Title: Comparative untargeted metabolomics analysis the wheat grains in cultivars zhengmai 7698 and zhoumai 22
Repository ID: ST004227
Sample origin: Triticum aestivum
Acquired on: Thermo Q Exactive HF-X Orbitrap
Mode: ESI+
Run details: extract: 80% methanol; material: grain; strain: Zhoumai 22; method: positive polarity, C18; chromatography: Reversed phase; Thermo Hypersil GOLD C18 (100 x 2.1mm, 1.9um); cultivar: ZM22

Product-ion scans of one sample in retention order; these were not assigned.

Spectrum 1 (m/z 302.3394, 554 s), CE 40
Strong, 10-100%	215.773 215.799

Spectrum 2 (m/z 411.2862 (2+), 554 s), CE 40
Strong, 10-100%	67.055 69.071 81.070 86.097 95.086 104.107 125.000 140.543 149.549 156.557 163.016 184.074 240.100 243.153 271.658 272.160 319.194 320.198 320.243 321.208 337.205 338.209 339.220 411.285 502.329 503.332 504.344
Weak, 0-10%	71.074 83.086 150.050 158.554 180.958 243.650 280.080 280.664 351.222

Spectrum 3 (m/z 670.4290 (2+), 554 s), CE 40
Strong, 10-100%	104.107 125.000 163.015 180.957 217.584 319.195 337.205 502.329 530.307 670.429
Weak, 0-10%	95.086 136.932 154.942 162.947 184.073 198.968 473.197 503.332 504.342 530.808 558.285 599.503 618.876 682.278 838.528 956.506 1236.756 1237.737 1238.770

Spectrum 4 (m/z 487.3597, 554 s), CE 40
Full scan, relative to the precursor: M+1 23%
Strong, 10-100%	487.361
Weak, 0-10%	136.931 154.942 172.953 210.968 213.872 213.908 216.067 216.087 228.979 305.157 319.194 337.205 455.187 473.198 474.201

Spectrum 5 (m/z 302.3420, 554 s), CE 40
Strong, 10-100%	213.496 213.519 213.542 216.065

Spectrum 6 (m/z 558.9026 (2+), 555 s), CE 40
Strong, 10-100%	81.070 83.086 86.097 95.086 104.107 109.101 148.532 157.537 184.074 213.480 245.226 263.237 279.647 280.149 280.264 300.962 319.194 337.206 499.222 506.737
Weak, 0-10%	93.070 97.101 112.991 121.102 123.117 128.107 129.525 133.101 147.117 149.133 165.164 180.958 213.522 270.642 455.190 507.241

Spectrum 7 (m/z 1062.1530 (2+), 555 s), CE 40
Strong, 10-100%	146.982 483.248 484.252 542.321 543.325
Weak, 0-10%	300.969 337.273

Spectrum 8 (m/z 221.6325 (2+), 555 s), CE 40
Strong, 10-100%	58.066 67.055 79.055 81.070 90.977 93.070 95.086 107.086 109.101 121.101 123.117 203.180
Weak, 0-10%	55.055 57.070 69.071 82.074 83.086 91.055 96.081 96.089 97.101 105.070 110.104 119.086 133.101 135.117 137.132 138.091 147.117 151.148 161.133

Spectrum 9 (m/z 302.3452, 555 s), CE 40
Strong, 10-100%	302.245
Weak, 0-10%	300.962

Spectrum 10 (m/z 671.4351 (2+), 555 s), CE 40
Strong, 10-100%	104.107 125.000 163.016 319.195 337.204 502.330 504.344 671.435
Weak, 0-10%	95.086 105.111 136.931 162.947 180.957 184.074 198.968 371.181 473.197 503.330 530.306 530.809 531.314 601.518 1238.759 1239.763

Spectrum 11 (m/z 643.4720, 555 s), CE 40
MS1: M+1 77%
Strong, 10-100%	84.960 318.210 334.204 336.221 364.216
Weak, 0-10%	300.941 300.985 316.194 337.224 365.220 463.210

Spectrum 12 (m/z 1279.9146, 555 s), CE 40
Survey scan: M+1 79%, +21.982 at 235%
Strong, 10-100%	104.107 125.000 184.074 520.340 760.585
Weak, 0-10%	98.985 542.323 1279.917

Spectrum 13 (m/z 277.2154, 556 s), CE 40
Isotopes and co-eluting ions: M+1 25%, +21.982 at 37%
Strong, 10-100%	55.055 67.055 69.071 79.055 81.070 91.055 93.070 95.086 107.086 109.101 121.101 135.117 149.133 261.221 277.215
Weak, 0-10%	57.070 83.086 95.049 97.101 105.070 114.091 119.086 123.117 131.085 133.101 145.101 147.116 159.116 161.132 163.148 235.169 243.211 259.205

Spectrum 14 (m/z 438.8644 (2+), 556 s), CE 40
Strong, 10-100%	159.609 168.614 299.237 299.739
Weak, 0-10%	160.111 169.116 175.622

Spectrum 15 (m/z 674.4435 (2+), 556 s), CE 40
Strong, 10-100%	93.022 95.086 104.108 124.526 146.981 163.015 167.501 184.073 187.012 203.008 204.011 216.932 262.082 284.849 300.947 300.981 483.248 484.250 502.324 542.319 543.321 747.490 805.564 806.561 807.568 1264.310

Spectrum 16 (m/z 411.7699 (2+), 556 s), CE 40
Strong, 10-100%	67.055 69.071 71.074 81.070 83.086 86.097 95.086 104.107 125.000 140.543 149.549 150.050 156.557 163.015 184.073 240.099 243.153 243.654 271.658 272.159 272.658 280.080 280.664 319.194 320.198 320.243 321.208 337.205 338.209 339.220 502.329 503.332 504.344 505.348
Weak, 0-10%	150.548 340.224

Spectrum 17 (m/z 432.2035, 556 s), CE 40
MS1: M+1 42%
Strong, 10-100%	302.245
Weak, 0-10%	300.947 303.248

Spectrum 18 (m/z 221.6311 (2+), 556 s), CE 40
Strong, 10-100%	58.066 67.055 69.070 81.070 90.977 93.070 95.086 109.102 121.101 123.117 203.180
Weak, 0-10%	55.055 57.071 79.055 82.074 83.086 91.055 96.089 97.101 105.070 107.086 110.105 119.086 133.101 135.117 137.132 147.117 151.148 161.133

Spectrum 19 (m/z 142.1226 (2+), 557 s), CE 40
Strong, 10-100%	62.443 84.960 213.548
Weak, 0-10%	51.917 53.969 95.013 126.100 142.122

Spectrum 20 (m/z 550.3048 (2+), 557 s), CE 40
Strong, 10-100%	86.097 104.107 203.008 319.195 337.205 502.329 893.401
Weak, 0-10%	262.082 411.286 601.162 894.406

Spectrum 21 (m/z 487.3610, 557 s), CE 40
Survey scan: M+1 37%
Strong, 10-100%	487.361
Weak, 0-10%	90.977 136.931 154.942 172.952 192.958 210.968 228.979 300.959 305.157 319.195 337.205 350.893 455.188 473.198 474.198

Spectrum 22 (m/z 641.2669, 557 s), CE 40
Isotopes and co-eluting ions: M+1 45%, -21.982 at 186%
Strong, 10-100%	286.990 461.204 641.266
Weak, 0-10%	124.938 462.208

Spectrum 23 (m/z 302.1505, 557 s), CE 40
Strong, 10-100%	302.245
Weak, 0-10%	300.935 300.977

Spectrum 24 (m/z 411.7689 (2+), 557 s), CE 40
Strong, 10-100%	67.055 69.071 71.074 81.070 83.086 86.097 95.086 97.065 104.107 125.000 140.544 149.549 150.050 163.016 184.074 213.985 240.100 243.153 271.658 272.160 319.194 320.197 320.243 321.208 337.205 338.209 339.220 502.329 503.332 504.344 505.348
Weak, 0-10%	156.557 272.659 280.080 340.224 351.221

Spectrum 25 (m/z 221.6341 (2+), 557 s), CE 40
Strong, 10-100%	58.066 67.055 81.070 90.977 93.070 95.086 107.086 109.101 121.101 123.117 137.132 203.180
Weak, 0-10%	55.055 57.071 69.071 79.055 82.074 83.086 91.055 96.089 97.102 105.070 110.105 119.086 133.101 135.117 147.117 151.148 161.133

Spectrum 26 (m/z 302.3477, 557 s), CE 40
Strong, 10-100%	302.245
Weak, 0-10%	300.943 300.984 302.327

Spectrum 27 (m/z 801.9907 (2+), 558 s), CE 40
Strong, 10-100%	125.000 160.524 163.016 177.492 184.074 221.668 252.774 258.619 300.960 319.194 337.207 388.819 483.247 502.331 504.343 519.291 520.299 521.302 522.313 523.311 542.325 599.501 627.079 661.419 662.429 677.498 698.802 743.462 1102.791

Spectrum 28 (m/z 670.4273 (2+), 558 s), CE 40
Strong, 10-100%	104.107 125.000 163.016 180.958 214.933 319.196 337.204 502.331 530.308 670.429
Weak, 0-10%	95.086 162.947 184.074 198.969 214.913 214.954 300.950 300.992 371.177 443.256 473.197 503.333 504.346 530.810 558.292 838.525 956.505 1236.750 1237.747 1238.763

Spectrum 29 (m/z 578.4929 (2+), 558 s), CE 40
Strong, 10-100%	159.609 168.614 299.237 299.739 438.865
Weak, 0-10%	160.111 169.116 175.622 177.619 439.367

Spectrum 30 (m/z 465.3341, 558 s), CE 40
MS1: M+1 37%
Strong, 10-100%	86.097 123.084 125.001 133.085 184.074 213.930 213.963 213.999 214.031 214.070 299.234 300.972 313.177 432.270 433.343 447.286
